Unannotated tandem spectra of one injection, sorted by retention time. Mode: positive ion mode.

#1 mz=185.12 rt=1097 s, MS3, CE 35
85.999 = 100%
119.424 = 6%
157.115 = 15%

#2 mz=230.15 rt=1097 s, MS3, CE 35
69.979 = 12%
115.588 = 5%
133.045 = 19%
184.948 = 4%
212.048 = 18%
213.065 = 100%

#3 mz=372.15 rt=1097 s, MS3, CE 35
130.060 = 4%
148.022 = 100%
197.165 = 6%
225.023 = 29%
326.169 = 9%
354.185 = 99%

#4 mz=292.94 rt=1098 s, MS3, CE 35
261.115 = 30%
270.168 = 100%
275.093 = 13%
278.719 = 33%
284.122 = 41%

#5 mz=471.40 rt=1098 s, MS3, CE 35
212.462 = 3%
213.197 = 3%
435.498 = 15%
436.335 = 18%
443.326 = 6%
453.354 = 100%
454.327 = 56%

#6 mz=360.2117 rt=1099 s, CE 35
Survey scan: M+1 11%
148.111 = 5%
185.122 = 8%
213.097 = 100%

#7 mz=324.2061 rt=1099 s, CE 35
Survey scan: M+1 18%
268.117 = 100%

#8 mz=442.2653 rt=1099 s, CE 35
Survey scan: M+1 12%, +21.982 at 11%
213.169 = 7%
230.095 = 100%
424.250 = 3%

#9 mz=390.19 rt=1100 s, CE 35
147.990 = 15%
225.086 = 8%
243.088 = 13%
354.246 = 13%
372.118 = 100%
380.809 = 4%

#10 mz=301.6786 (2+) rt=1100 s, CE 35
228.256 = 4%
278.685 = 13%
283.722 = 7%
292.989 = 100%
375.330 = 11%
471.358 = 53%
585.499 = 5%

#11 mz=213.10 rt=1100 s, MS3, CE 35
185.052 = 100%

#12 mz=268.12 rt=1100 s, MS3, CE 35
212.069 = 100%
252.094 = 6%

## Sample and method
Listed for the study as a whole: food metagenome, blank sample
Mass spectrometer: LTQ-FT (Thermo Fisher Scientific)
Run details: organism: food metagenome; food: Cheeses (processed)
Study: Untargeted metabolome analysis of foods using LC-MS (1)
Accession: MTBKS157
